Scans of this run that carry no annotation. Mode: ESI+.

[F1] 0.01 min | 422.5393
98.9740;119|100.9918;86|112.9914;75|119.0024;99|131.0007;934|134.9962;72|149.0131;999|151.0072;63|167.0231;667|168.0022;65|223.0489;94|269.9370;72|287.9474;66|331.9616;90|351.9620;91|393.9676;138|415.9713;83|416.9612;68

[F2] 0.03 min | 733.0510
131.0020;371|149.0134;296|167.0197;236|377.0176;371|386.0224;44|397.0308;40|602.0204;132|621.9364;40|622.0294;999|623.0372;157|644.0094;391|645.0090;47|697.9922;48

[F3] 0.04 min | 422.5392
98.9750;95|112.9927;109|119.0013;90|131.0017;830|134.9931;73|149.0118;999|167.0225;580|223.0504;69|289.9478;96|329.9608;61|331.9488;98|351.9581;81|371.9668;68|393.9728;109

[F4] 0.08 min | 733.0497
98.9737;36|131.0028;254|149.0118;374|167.0231;226|377.0175;376|386.0240;84|397.0294;37|602.0185;148|622.0273;999|623.0390;102|643.9565;37|644.0114;319|697.9869;52

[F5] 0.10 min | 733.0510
112.9928;40|115.0386;101|131.0013;295|149.0116;348|167.0226;321|223.0536;57|377.0182;527|386.0195;112|397.0285;40|602.0211;139|622.0305;999|623.0349;145|644.0099;475|645.0206;68|727.0789;40

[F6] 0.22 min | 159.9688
68.9780;42|84.9594;75|85.0137;277|86.0153;49|86.9933;243|88.9917;61|97.0138;45|98.9908;46|100.0253;47|103.0241;630|104.0262;72|105.0039;310|113.0079;109|115.0239;366|118.0326;55|121.0335;739|122.0351;108|123.0132;192|123.0340;65|125.0142;77|131.0186;212|132.0200;46|133.0342;999|134.0357;118|135.0330;79|149.0300;163|151.0455;480|152.0477;109

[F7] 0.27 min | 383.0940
129.0296;29|138.0352;21|150.0370;36|156.0357;88|157.0393;24|165.0420;27|171.0411;57|175.0445;20|193.0537;83|194.0719;39|202.0598;999|203.0609;28|205.0681;222|223.0665;32|239.0454;23|265.0768;26|381.0786;27|383.0944;40

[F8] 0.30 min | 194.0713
96.0245;100|101.0081;563|102.0159;100|103.0312;172|112.0351;131|113.0085;142|115.0259;134|119.0185;999|120.0206;101|121.0168;118|121.0411;171|131.0191;213|133.0356;420|137.0301;402|139.0242;272|143.0195;430|145.0346;374|149.0289;116|151.0449;168|157.0353;546|158.0365;88|161.0284;460|163.0454;129|169.0361;88|173.0273;90|175.0444;441|177.0433;91|187.0449;95

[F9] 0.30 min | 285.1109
103.0315;42|111.0282;48|119.0192;53|124.0368;63|126.0345;49|130.0442;53|133.0419;125|139.0419;81|140.0472;44|142.0475;99|146.0502;41|148.0477;141|149.0519;46|154.0480;59|157.0360;77|157.0506;67|161.0295;79|163.0525;100|175.0449;79|176.0598;53|185.0660;136|194.0709;999|195.0714;152|205.0562;100|223.0659;240|224.0688;46|225.0652;41|241.0759;118

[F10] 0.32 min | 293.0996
98.9752;63|111.0202;62|116.9864;46|119.0187;48|120.0257;175|129.0306;321|129.0534;52|132.0275;61|134.0220;64|138.0357;268|141.0313;94|142.0488;55|147.0310;133|148.0376;72|150.0362;127|156.0365;307|157.0382;79|162.0354;63|165.0416;98|171.0429;186|175.0437;51|184.0505;51|193.0548;213|202.0600;999|221.0326;59|223.0672;47|239.0448;145|257.0558;69

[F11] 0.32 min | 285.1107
85.0293;59|111.0293;77|112.0387;53|114.0901;60|119.0183;79|124.0369;119|126.0355;63|129.0311;54|130.0473;69|133.0420;179|139.0426;106|142.0473;149|145.0352;65|148.0460;172|154.0482;65|157.0357;72|157.0530;87|161.0289;112|163.0507;136|175.0454;112|185.0657;195|186.0710;59|194.0709;999|195.0707;174|202.0617;87|205.0547;115|223.0663;230|241.0767;118

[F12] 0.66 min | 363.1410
86.0353;178|100.9897;32|113.0697;57|150.0529;51|158.9958;53|165.0087;33|175.0299;36|176.0727;51|177.0070;118|191.0218;74|195.0170;85|202.0618;64|205.0684;46|205.0984;42|209.0319;69|219.0177;97|219.0754;40|221.0330;42|231.0773;42|232.1116;32|237.0289;176|255.0385;107|260.1031;277|261.1029;30|278.1134;455|279.1174;74|304.0928;999|305.0964;189

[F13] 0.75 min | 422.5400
112.9915;288|129.1015;487|131.0012;969|136.0757;227|149.0126;999|167.0223;529|207.0211;146|243.1177;188|338.0089;146|393.9691;286

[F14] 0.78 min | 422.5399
129.1032;193|131.0013;999|149.0120;759|167.0208;423|205.0642;145|239.0123;107|239.0356;117|289.9458;144|331.9514;154|413.9693;173

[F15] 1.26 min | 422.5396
98.9753;205|131.0021;999|139.0402;170|147.0425;170|149.0128;699|167.0202;661|191.0278;191|209.0309;211|245.0695;189|251.0434;193|265.0601;214|289.0613;216|373.9629;168

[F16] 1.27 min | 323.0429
116.9632;152|132.9563;50|134.9736;62|144.9945;34|146.9732;93|148.9898;368|150.9658;72|152.9863;36|159.0091;73|161.0198;37|162.9906;53|163.0041;58|164.9847;999|165.9862;48|168.9947;34|176.9831;71|177.0231;143|187.0032;92|198.0471;33|203.0337;34|205.0144;169|206.0184;39|206.9939;127|213.0221;42|231.0317;113|259.0468;34|261.0434;227|263.0227;49

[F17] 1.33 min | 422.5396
112.9901;195|131.0008;999|149.0126;934|167.0230;532|331.9482;116|393.9643;107

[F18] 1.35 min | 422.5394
98.9761;172|116.9863;79|123.0434;93|131.0011;623|149.0116;999|167.0237;425|331.9549;77|393.9719;165|413.9753;84

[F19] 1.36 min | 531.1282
70.0290;31|99.0566;27|130.0483;51|145.0608;999|146.0622;51|160.0059;40|179.0162;57|192.9948;31|194.0272;21|195.0112;337|196.0173;51|197.0122;24|207.0109;71|208.0437;35|219.0105;32|236.0384;87|264.0337;397|265.0359;42|297.0535;47

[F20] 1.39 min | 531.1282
99.0549;31|116.0349;22|130.0489;78|145.0607;999|146.0634;65|160.0069;50|179.0158;79|192.9954;40|195.0110;389|196.0137;36|207.0105;89|208.0423;40|219.0112;29|236.0374;94|264.0324;387|265.0340;43|266.0322;20|297.0561;43|322.0390;31

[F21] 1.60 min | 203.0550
85.0147;37|91.0500;41|93.0219;74|98.9746;45|99.0184;45|103.0070;40|103.0523;35|105.0426;38|112.0275;83|117.0205;109|119.0501;67|123.0436;999|124.0266;55|124.0468;100|131.0021;57|136.0280;54|137.0614;87|138.0247;53|147.0430;41|149.0122;110|160.9933;77|165.0056;60|167.0233;57|174.9910;67|179.0023;69|185.0105;46|193.0020;57|197.0124;99

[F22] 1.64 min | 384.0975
101.0220;48|107.0496;164|112.0285;43|123.0436;808|124.0447;77|137.0595;55|156.1396;47|165.0551;214|166.0378;49|181.0341;123|194.9750;86|200.9847;57|201.0406;57|202.0442;250|203.0030;49|203.0514;338|205.0465;999|211.0069;80|211.0453;113|211.9759;75|212.9846;124|221.0126;197|236.9840;119|239.0226;383|254.9963;210|257.0337;659|258.0341;57|275.0442;120

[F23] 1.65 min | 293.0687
93.0206;160|112.0281;174|116.9638;73|123.0440;999|124.0463;73|131.0002;85|134.9736;71|136.0284;219|136.9890;67|137.0585;67|145.0340;48|146.9724;116|149.0128;112|157.0342;97|162.9693;58|164.9843;420|165.0547;101|166.0398;222|167.0262;72|179.0021;61|197.0144;59|202.0415;65|203.0001;51|203.0536;48|215.0245;47|221.0117;278|239.0218;299|257.0328;426

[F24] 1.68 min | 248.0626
85.0274;76|108.0155;77|112.0285;74|116.9863;43|117.0198;128|119.0023;40|123.0443;999|124.0310;69|124.0463;61|131.0010;148|135.0377;46|136.0278;178|137.0593;110|145.0335;60|149.0123;201|157.0340;86|165.0556;56|166.0372;152|167.0233;169|174.9832;46|179.0033;42|184.9915;43|193.0024;40|197.0121;77|203.0209;45|215.0229;50|221.0131;106|239.0227;193

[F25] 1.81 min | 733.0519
115.0371;190|131.0022;217|149.0114;289|167.0247;313|377.0192;742|386.0211;90|602.0179;157|621.9399;98|622.0300;999|623.0349;209|644.0087;810|645.0121;172|730.1688;90|731.1780;107

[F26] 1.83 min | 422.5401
56.9691;77|98.9756;223|112.9904;104|116.9841;87|131.0014;705|149.0123;999|167.0222;467|185.0160;126|221.0331;182|233.0340;82|277.0639;126|291.9399;73|393.9721;80

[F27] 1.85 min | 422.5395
98.9759;114|112.9914;207|131.0014;890|149.0122;999|167.0235;573|203.0221;120|221.0333;196|249.0674;201|331.9568;92|393.9768;91|413.9717;97|415.9774;101

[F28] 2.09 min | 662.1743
130.0493;31|145.0606;999|146.0630;62|194.0267;43|195.0105;100|199.0714;77|207.0116;25|211.0708;150|236.0379;55|237.0215;21|264.0326;209|265.0356;26|274.1033;73|339.0663;34|393.0752;82|405.0745;21|468.1062;64|531.1283;38|585.1395;119|586.1439;31|622.0277;58|660.1700;206|662.1708;22

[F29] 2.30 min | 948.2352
145.0618;171|163.0388;77|274.1080;46|297.0539;382|298.0588;69|329.0104;129|447.0862;46|458.0504;102|475.0811;219|476.0746;69|529.0855;50|564.1169;50|604.1113;54|650.1183;60|667.1429;632|668.1453;211|669.1501;76|721.1528;199|722.1624;81|779.1765;43|796.1874;999|797.1887;328|798.1951;161|801.1764;74|819.1890;70|873.2003;143|874.1970;52|948.2329;515

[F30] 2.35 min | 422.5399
112.9909;166|124.0852;90|131.0014;817|149.0121;999|150.0157;120|151.0097;90|156.0090;92|161.0394;90|165.0535;127|167.0231;475|204.0416;167|279.0951;161|295.0589;91|296.0590;88|307.0874;124|327.9926;87|331.9492;101|413.9740;110

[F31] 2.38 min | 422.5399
91.0534;157|98.9758;170|112.9932;235|115.0358;157|119.0034;178|123.0428;180|124.0855;153|129.1019;162|131.0006;999|149.0123;982|156.0123;153|165.0183;386|165.0528;397|167.0210;552|204.0449;449|205.0500;157|279.0915;277|305.0682;159|322.1357;189|327.0808;149|342.1511;294|363.1124;189

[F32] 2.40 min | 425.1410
98.9762;133|123.0449;74|131.0012;614|149.0124;727|150.0174;80|153.0096;72|167.0223;635|183.1016;93|204.0465;90|279.0960;136|307.0876;94|393.9715;96|425.1430;999

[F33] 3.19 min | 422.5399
58.9610;106|112.9915;114|119.0021;137|120.9778;112|124.0863;104|130.0571;115|131.0011;999|149.0110;857|153.0100;110|158.0600;653|159.0699;275|161.0970;127|162.0546;130|167.0255;474|167.0726;110|174.0556;586|175.0589;111|176.0696;144|186.0341;115|202.1089;104|204.0454;307|220.0639;139|247.9333;123|267.9434;104|331.9581;104|391.1151;154

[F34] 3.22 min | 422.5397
98.9765;184|123.0425;461|131.0026;769|149.0126;999|165.0549;159|165.0837;149|167.0228;283|270.0741;275|351.9624;153

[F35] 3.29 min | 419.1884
123.1176;76|131.0023;148|139.0398;60|149.0116;190|159.0920;55|165.0536;73|167.0219;162|188.0685;67|419.1894;999

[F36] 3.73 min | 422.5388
98.9744;79|100.9919;100|112.9899;104|131.0013;999|136.0750;101|149.0125;867|167.0215;517|223.0921;98|231.0894;109|257.0663;88|257.1844;95|275.0820;187|331.1035;72|331.9559;86

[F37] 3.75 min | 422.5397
98.9757;129|112.9905;88|116.9859;173|123.1158;93|131.0014;605|136.0733;120|149.0117;999|167.0227;454|257.0626;166|257.1891;114|275.0785;291|287.9432;103|331.1089;89|393.9656;200|415.9709;94

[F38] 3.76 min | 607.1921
123.0430;109|144.0801;48|147.0462;53|153.0543;42|156.0793;37|165.0545;999|166.0578;98|168.0814;61|170.0968;187|171.0995;44|187.1217;42|195.0670;37|200.1097;20|207.0649;58|213.1010;51|214.0857;95|229.1343;55|255.1098;56|273.1241;443|274.1272;79|299.0931;88|300.1033;24|317.1024;806|318.1049;131|319.1073;20

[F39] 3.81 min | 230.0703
91.0533;44|105.0398;34|117.0217;30|119.0476;32|123.0439;999|124.0482;136|137.0568;72|147.0414;33|156.1376;58|160.0291;40|160.9898;85|165.0548;71|179.0014;171|180.0057;43|181.0319;47|193.0154;30|197.0125;224|203.0012;65|215.0215;123|221.0113;136

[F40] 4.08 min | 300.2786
107.0476;326|137.0196;370|140.1438;999|149.0178;221|153.0164;716|163.0376;241|171.1259;303|201.0542;244|209.1523;711|229.0480;751|235.1654;629|257.0423;430|285.0416;211

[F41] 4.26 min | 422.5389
98.9739;141|100.9923;83|112.9918;126|119.0010;83|131.0020;830|149.0120;999|150.0134;90|167.0216;483|185.0335;80|202.1051;109|327.9981;55|329.9491;76|331.9479;71|351.9598;69|415.9753;81

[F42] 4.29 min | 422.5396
98.9744;174|112.9927;69|119.0017;67|131.0010;761|133.0638;195|149.0117;999|150.0159;73|153.0068;56|156.0797;55|167.0232;310|172.0278;49|289.9419;78|331.9520;88|351.9600;54|393.9692;59|413.9776;133|415.9589;52

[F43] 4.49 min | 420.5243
98.9748;69|100.9917;84|112.9888;149|116.9872;83|131.0025;892|149.0128;999|167.0218;619|287.9504;60|310.9344;74|331.9540;80|373.9658;60|415.9691;112

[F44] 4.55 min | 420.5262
112.9917;85|119.0517;93|131.0010;825|149.0125;999|167.0232;694|168.0271;62|223.0510;63|331.9500;117|393.9718;69

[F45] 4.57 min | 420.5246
98.9743;80|100.9904;73|112.9911;81|119.0013;132|131.0016;668|132.0033;71|149.0124;999|167.0222;525|185.0251;69|223.0494;73|351.9631;80|377.0201;69|413.9790;90

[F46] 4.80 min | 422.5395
98.9743;73|100.9876;73|112.9922;190|116.9872;86|131.0014;999|134.9961;59|149.0121;890|167.0227;624|223.0485;63|269.9333;79|308.9976;59|331.9516;59|351.9580;62|373.9671;57|377.0153;65|393.9671;62|395.9682;71|413.9785;103

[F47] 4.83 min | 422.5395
98.9747;97|112.9913;156|119.0019;96|131.0014;947|149.0114;999|167.0232;654|168.0307;72|204.9722;117|223.0466;90|287.9471;70|289.9386;68|291.9366;120|307.9950;80|318.9966;79|331.9514;123|351.9528;68|373.9647;89|393.9688;153|413.9779;64

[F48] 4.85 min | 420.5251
98.9758;100|100.9889;93|112.9913;68|119.0019;75|131.0010;755|149.0112;999|167.0212;716|329.9575;78|331.9496;68|351.9586;94

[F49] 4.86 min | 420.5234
82.9824;113|100.9903;112|112.9888;83|131.0022;770|134.9975;96|149.0119;999|167.0219;838|220.0099;107|285.1126;125|327.1225;144|328.1319;95|331.9604;95|393.9726;121|415.9733;87

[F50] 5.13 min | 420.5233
98.9755;66|100.9925;68|112.9910;195|119.0009;80|125.9917;88|131.0003;654|134.9936;73|149.0123;999|150.0162;79|167.0216;475|175.0233;66|289.9423;71|373.9686;90|393.9710;174

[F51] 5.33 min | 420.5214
98.9748;170|112.9907;139|131.0021;920|134.9932;100|149.0114;999|167.0224;521|191.0246;83|223.0487;97|239.0448;85|393.9661;110|415.9711;158

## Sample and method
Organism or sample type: Malus domestica
MS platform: maXis
Strain: Newtown Pippin
Material: apple cider
